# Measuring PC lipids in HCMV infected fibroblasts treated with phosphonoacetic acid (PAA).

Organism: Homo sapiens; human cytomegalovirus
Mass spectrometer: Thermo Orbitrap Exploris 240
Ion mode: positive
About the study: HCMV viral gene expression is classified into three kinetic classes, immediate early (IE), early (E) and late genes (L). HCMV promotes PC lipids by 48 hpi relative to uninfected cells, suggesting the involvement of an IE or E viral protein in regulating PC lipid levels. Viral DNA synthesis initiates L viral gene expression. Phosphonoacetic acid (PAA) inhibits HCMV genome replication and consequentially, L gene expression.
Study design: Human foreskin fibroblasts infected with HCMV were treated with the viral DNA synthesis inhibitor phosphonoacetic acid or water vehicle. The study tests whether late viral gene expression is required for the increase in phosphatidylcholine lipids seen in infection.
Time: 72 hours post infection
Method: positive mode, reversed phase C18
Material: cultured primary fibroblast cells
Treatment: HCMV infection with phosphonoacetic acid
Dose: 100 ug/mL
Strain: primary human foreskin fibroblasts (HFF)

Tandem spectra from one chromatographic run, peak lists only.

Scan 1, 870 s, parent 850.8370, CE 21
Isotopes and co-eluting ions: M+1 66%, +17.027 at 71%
# m/z	intensité
850.834	100.0
118.005	34.5
424.169	33.7
170.154	31.5
284.266	31.3
834.209	30.4
595.196	30.3
356.192	29.9
323.939	29.8
644.262	29.1
511.226	29.1

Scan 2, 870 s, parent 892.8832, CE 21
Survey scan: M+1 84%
# m/z	intensité
102.128	100.0

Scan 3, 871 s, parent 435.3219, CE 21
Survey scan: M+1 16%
# m/z	intensité
435.326	100.0
83.013	40.6
277.983	40.1
75.895	36.1
426.934	34.1
285.325	33.4

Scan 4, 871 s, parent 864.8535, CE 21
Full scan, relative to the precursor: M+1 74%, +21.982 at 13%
# m/z	intensité
816.326	100.0
177.782	92.7
121.926	90.9
456.373	90.0
145.022	89.7
114.105	89.3
224.075	88.6
501.763	87.2
122.937	83.4
738.612	83.3

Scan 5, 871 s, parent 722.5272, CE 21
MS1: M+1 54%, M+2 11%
# m/z	intensité
722.526	100.0
663.453	31.0
607.391	30.2
551.328	22.1
495.265	10.2
439.204	2.8
521.894	2.4
245.165	2.4
289.929	2.2

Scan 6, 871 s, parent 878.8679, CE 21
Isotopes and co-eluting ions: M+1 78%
# m/z	intensité
577.521	100.0
102.127	77.1
773.388	75.6
658.674	73.0
437.013	67.4
277.132	61.2
291.904	57.6
172.792	54.8

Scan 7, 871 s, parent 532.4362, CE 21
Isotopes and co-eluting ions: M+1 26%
# m/z	intensité
142.123	100.0
83.932	33.0
455.089	32.7
291.229	30.4
152.117	29.3
357.378	28.9
268.054	28.7
364.057	26.8

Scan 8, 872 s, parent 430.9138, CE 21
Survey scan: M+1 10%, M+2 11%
# m/z	intensité
158.964	100.0
430.914	22.1
64.977	12.5
60.081	10.1

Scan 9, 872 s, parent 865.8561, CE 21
# m/z	intensité
203.085	100.0
126.161	26.2
116.920	24.8
299.798	22.4
538.380	20.9
182.951	20.6
184.170	19.8
288.208	19.6

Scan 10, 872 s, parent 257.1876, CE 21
# m/z	intensité
257.188	100.0
195.012	3.0
76.913	1.0
84.048	1.0
69.908	1.0
163.053	0.9
59.046	0.8

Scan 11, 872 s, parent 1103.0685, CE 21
# m/z	intensité
1103.068	100.0
496.166	8.2
115.944	7.9
398.170	7.8
387.108	7.8
181.060	7.7
328.991	7.1

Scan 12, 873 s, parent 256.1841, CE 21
# m/z	intensité
256.184	100.0
194.009	5.0
157.079	0.7
125.107	0.7
88.076	0.6

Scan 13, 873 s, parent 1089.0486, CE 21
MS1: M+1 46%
# m/z	intensité
1089.045	100.0
624.902	15.9
267.253	13.9
252.788	13.5
213.888	13.4
355.124	12.3
312.142	12.1
262.054	11.9
672.814	11.6

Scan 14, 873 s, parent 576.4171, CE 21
# m/z	intensité
102.128	100.0
88.112	99.9
576.417	49.1
64.978	16.9

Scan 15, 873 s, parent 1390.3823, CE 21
# m/z	intensité
1390.376	100.0
683.327	59.2
788.365	56.9
763.914	45.1

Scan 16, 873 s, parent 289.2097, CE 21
# m/z	intensité
88.112	100.0
158.096	13.9
218.093	13.3
193.026	12.0

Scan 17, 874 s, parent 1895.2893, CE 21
# m/z	intensité
1051.762	100.0
177.512	68.4
198.910	66.5
406.400	65.5
168.241	62.4
209.423	60.4
555.111	59.9

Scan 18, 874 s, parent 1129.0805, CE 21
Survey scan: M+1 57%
# m/z	intensité
1129.081	100.0
667.672	12.3
287.801	11.3
674.727	10.7
278.038	10.6
440.161	9.9

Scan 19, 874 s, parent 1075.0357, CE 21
# m/z	intensité
1075.038	100.0
203.085	86.4
685.436	50.8
498.773	20.9
772.941	19.6
272.038	18.2

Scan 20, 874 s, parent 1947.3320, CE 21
# m/z	intensité
562.508	100.0
270.951	90.4
455.696	87.1
842.834	86.9
289.518	82.6
469.878	79.2
193.845	77.2

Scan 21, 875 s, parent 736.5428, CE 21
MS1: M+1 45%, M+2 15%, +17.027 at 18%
# m/z	intensité
736.542	100.0
663.455	17.3
607.393	13.2
551.328	9.2
495.264	4.7
400.943	2.7
511.579	2.7
659.105	2.5

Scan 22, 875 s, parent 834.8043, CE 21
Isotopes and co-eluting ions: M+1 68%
# m/z	intensité
369.352	100.0
172.170	29.5
355.070	27.4
356.071	22.2
357.066	10.6
747.498	9.7
621.154	9.7
299.063	8.7
501.397	8.1
125.975	8.1
230.057	7.8

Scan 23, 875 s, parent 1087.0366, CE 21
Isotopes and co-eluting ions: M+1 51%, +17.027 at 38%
# m/z	intensité
1087.036	100.0
661.696	11.4
984.773	9.8
987.472	8.9
114.032	8.6
217.099	8.6
831.696	8.5
378.899	7.8

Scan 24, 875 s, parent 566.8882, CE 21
# m/z	intensité
430.913	100.0
158.964	92.0
311.313	61.3
328.341	60.2
299.306	52.9
310.310	51.5
310.331	45.2
309.325	45.2
202.089	44.9
281.295	42.1
282.279	39.8
283.283	39.8
300.309	35.2
327.337	33.3
282.298	29.3
367.238	25.6
529.509	25.4
323.830	23.9

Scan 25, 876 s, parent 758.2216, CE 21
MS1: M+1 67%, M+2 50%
# m/z	intensité
758.221	100.0
299.062	28.1
281.051	17.8
359.028	17.5
415.037	13.1
429.088	11.7
355.070	9.7
221.084	8.7
503.107	8.4
149.045	8.0
341.019	6.9
167.056	6.4
184.074	5.0
552.759	3.8
504.439	3.5
239.096	3.4
344.977	3.2
186.839	3.1

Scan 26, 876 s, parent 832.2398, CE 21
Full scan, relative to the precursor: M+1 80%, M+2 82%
# m/z	intensité
832.238	100.0
355.070	66.2
429.086	12.0
221.084	11.7
263.158	9.9
281.051	9.6
299.063	9.4
112.882	8.4
115.856	7.3
314.714	7.1

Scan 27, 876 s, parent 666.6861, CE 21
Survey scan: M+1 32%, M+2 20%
# m/z	intensité
102.128	100.0
666.690	25.1
565.567	13.3
327.338	5.3
531.906	5.3
200.185	4.9
334.771	4.7
416.883	4.4

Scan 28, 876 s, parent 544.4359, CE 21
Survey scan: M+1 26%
# m/z	intensité
227.083	100.0
303.034	86.8
92.923	83.1
217.767	82.7
224.019	77.0
423.099	76.2
72.090	73.1
167.993	71.7
453.416	69.3

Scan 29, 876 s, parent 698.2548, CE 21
# m/z	intensité
698.257	100.0
221.085	66.5
369.122	41.9
239.095	35.3
102.127	34.5
173.039	32.9
116.145	29.0
73.938	27.6
163.869	26.7

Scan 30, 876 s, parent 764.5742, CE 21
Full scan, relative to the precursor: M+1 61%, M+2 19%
# m/z	intensité
102.128	100.0
764.573	36.6

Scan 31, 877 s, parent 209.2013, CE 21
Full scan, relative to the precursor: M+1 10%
# m/z	intensité
209.201	100.0
149.023	4.3
167.034	0.7

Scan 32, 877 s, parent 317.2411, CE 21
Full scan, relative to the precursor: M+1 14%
# m/z	intensité
102.128	100.0
69.034	13.3
54.037	13.1
284.029	11.7
56.957	11.1
69.066	10.7
175.221	10.1
61.913	10.1
177.095	9.7

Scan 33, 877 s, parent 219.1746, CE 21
# m/z	intensité
219.174	100.0
177.091	2.8
189.771	2.5
153.085	1.9

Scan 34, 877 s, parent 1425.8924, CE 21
# m/z	intensité
1425.889	100.0
355.070	44.1
221.084	20.9
299.061	19.9
225.043	18.5
429.088	16.0
281.051	13.6
359.028	11.2
295.103	9.0
239.095	8.8
356.070	8.4
341.017	7.4
431.085	7.2
430.089	6.7
1418.886	5.9
854.224	5.6
357.068	5.4
285.009	5.3

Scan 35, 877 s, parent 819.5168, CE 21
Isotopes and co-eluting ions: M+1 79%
# m/z	intensité
156.175	100.0
157.178	46.4
285.097	38.3
120.108	33.6

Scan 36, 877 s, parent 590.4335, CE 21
# m/z	intensité
102.128	100.0
590.430	41.3
64.339	22.0
210.526	20.3
184.559	19.5
176.498	19.4
186.809	19.2
183.460	18.6
279.552	17.7

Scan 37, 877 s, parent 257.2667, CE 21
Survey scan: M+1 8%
# m/z	intensité
257.267	100.0
195.013	3.3
196.005	1.3
145.083	0.9
251.285	0.9
132.060	0.8

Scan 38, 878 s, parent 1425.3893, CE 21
# m/z	intensité
1425.394	100.0
355.070	54.9
299.061	25.9
221.085	24.4
281.051	23.8
429.089	19.4
225.043	17.7
239.095	14.8
359.028	13.8
356.070	12.7
341.019	10.0
605.215	9.4
395.080	9.3
583.630	9.0
1293.912	9.0
561.648	8.9
295.102	8.9
246.275	8.7

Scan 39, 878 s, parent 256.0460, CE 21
# m/z	intensité
256.046	100.0
194.009	55.4
125.107	10.0

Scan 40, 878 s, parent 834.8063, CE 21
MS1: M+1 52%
# m/z	intensité
172.170	100.0
369.352	80.6
370.357	56.5
355.070	53.7
301.058	49.7
104.073	49.2
142.174	49.2
613.897	43.3

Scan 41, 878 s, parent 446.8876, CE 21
# m/z	intensité
174.938	100.0
76.080	43.7
69.040	38.1
215.087	37.6
415.939	37.3
95.039	36.5
189.175	36.4
94.951	33.9
266.924	32.4
82.999	32.1
189.187	31.3
70.013	30.0

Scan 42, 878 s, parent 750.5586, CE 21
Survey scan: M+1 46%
# m/z	intensité
88.112	100.0
750.558	56.3

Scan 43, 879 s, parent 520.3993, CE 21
# m/z	intensité
255.924	100.0
385.176	84.6
192.183	78.8
99.119	74.2
255.095	70.7

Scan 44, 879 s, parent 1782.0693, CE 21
# m/z	intensité
434.282	100.0
1264.455	96.2
1185.312	94.5
517.841	92.9
179.800	91.6
245.207	86.9

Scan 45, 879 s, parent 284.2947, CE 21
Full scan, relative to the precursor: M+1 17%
# m/z	intensité
284.295	100.0
284.057	1.4

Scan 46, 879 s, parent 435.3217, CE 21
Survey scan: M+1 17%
# m/z	intensité
435.326	100.0
76.988	34.2
206.172	32.2
117.093	31.6
260.812	26.5
271.944	26.0

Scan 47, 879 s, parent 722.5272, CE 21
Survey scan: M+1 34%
# m/z	intensité
722.526	100.0
663.453	37.2
607.390	31.7
551.328	19.6
495.266	12.6
376.695	2.6
104.875	2.5
184.883	2.5
152.066	2.5
608.396	2.5
508.909	2.4
237.973	2.3
352.966	2.2
160.038	2.2

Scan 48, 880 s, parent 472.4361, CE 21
# m/z	intensité
102.128	100.0
194.857	25.0
137.027	25.0
147.172	23.5

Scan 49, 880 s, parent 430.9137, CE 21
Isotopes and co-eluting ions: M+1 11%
# m/z	intensité
158.964	100.0
430.915	16.6
64.977	13.5
60.081	9.4

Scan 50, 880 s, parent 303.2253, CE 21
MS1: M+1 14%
# m/z	intensité
102.128	100.0
88.112	17.5

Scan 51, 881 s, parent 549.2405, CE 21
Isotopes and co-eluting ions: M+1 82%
# m/z	intensité
413.265	100.0
99.005	98.4
84.954	95.8
82.007	85.8
290.097	84.1
221.025	82.3

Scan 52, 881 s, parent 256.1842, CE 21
# m/z	intensité
256.184	100.0
194.009	4.7
88.076	0.7
125.107	0.7

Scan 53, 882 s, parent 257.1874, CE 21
# m/z	intensité
257.188	100.0
195.012	2.9
88.076	1.0
134.954	1.0
89.054	1.0
196.005	1.0
171.868	0.9
160.803	0.9
212.998	0.9
75.986	0.8

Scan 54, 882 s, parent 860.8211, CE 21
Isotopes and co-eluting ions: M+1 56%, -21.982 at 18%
# m/z	intensité
369.351	100.0
860.826	27.6
188.027	11.5
505.323	11.3
832.189	11.1
774.198	10.8
247.243	10.5
312.879	10.3
790.032	10.3
621.547	10.2
641.397	9.7

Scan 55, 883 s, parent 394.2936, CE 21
# m/z	intensité
209.118	100.0
394.297	82.5
150.027	72.7
152.862	44.5
375.068	43.4
272.822	40.1
173.808	37.2

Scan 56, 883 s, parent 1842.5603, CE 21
# m/z	intensité
306.294	100.0
1581.020	98.1
1187.759	93.9
428.859	91.3
1724.087	85.3
342.418	83.0
492.688	82.6
1298.963	82.6

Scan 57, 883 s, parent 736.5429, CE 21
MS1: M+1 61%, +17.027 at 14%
# m/z	intensité
736.543	100.0
607.390	12.4
663.451	12.0
551.329	6.8
495.267	6.2
110.087	3.3
373.014	3.2
732.628	3.2
279.799	2.8
129.923	2.6
384.296	2.5

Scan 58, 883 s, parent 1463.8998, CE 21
# m/z	intensité
1463.896	100.0
355.070	37.2
221.084	25.1
281.051	24.6
429.088	16.0
356.071	15.3
299.062	14.7
225.042	13.5
359.029	10.6
239.095	8.2
430.090	6.7
1455.889	6.5
295.103	6.3
1455.354	5.9
223.063	5.7
222.084	5.6
341.017	5.5
1180.966	4.5

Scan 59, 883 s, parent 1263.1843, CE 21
# m/z	intensité
249.006	100.0
307.833	87.0
816.148	84.3
153.902	80.2

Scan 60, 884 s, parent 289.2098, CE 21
# m/z	intensité
88.112	100.0
52.933	12.0
168.051	11.9
137.169	11.5
229.221	11.3
99.860	10.7
58.981	10.6

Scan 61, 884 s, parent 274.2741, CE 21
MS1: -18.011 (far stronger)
# m/z	intensité
274.274	100.0
121.831	6.0
111.958	5.0

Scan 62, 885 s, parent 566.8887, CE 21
# m/z	intensité
311.314	100.0
158.964	85.4
430.913	75.3
283.282	72.9
300.309	70.3
310.309	62.4
282.279	61.2
327.337	60.7
299.306	54.1
309.326	51.3
281.295	44.8
462.025	39.4
83.002	29.7

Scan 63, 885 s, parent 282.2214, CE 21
# m/z	intensité
282.222	100.0
206.255	4.0
142.858	3.4
63.950	3.3
142.946	3.2

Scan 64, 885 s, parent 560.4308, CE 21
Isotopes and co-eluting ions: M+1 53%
# m/z	intensité
170.154	100.0
439.742	52.9
321.865	48.8
443.848	47.9
150.828	47.0
286.054	42.7
252.084	42.0
86.109	39.4
347.749	37.2

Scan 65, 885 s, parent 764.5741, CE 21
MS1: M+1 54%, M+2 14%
# m/z	intensité
102.128	100.0
764.574	36.6

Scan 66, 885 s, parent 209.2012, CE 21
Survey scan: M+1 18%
# m/z	intensité
209.201	100.0
149.023	4.1
167.034	0.7

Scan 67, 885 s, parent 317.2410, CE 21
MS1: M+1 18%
# m/z	intensité
102.128	100.0
202.089	17.7
221.878	9.5
108.037	8.9
157.872	8.3

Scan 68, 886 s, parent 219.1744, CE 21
# m/z	intensité
219.174	100.0
177.091	4.3
65.911	2.2
152.912	2.1
206.769	2.0

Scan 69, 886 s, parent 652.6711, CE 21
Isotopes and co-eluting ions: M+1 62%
# m/z	intensité
88.112	100.0
652.670	33.9
141.928	7.1
234.062	6.2

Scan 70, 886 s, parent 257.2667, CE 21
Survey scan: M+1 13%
# m/z	intensité
257.267	100.0
203.085	4.6
195.012	2.1
196.005	2.1
74.881	1.0
204.126	0.9
59.040	0.8
139.164	0.8

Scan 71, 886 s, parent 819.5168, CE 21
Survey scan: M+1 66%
# m/z	intensité
156.175	100.0
311.917	47.1
712.206	47.1
156.138	46.7
795.058	42.8
280.033	39.5

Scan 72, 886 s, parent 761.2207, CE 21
# m/z	intensité
761.220	100.0
184.073	66.8
214.175	13.5
282.054	12.6
299.063	11.8
220.995	11.3
199.935	11.0
711.714	10.8
352.898	10.6
80.948	9.7

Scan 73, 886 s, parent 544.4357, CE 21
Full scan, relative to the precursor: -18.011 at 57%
# m/z	intensité
227.084	100.0
158.964	99.3
111.848	55.4
400.674	53.9
155.997	49.4
135.109	45.0
118.033	44.6

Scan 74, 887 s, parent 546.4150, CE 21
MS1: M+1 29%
# m/z	intensité
156.138	100.0
64.977	60.4
193.883	58.1
263.292	56.7
386.154	49.0
229.080	49.0
151.910	43.1
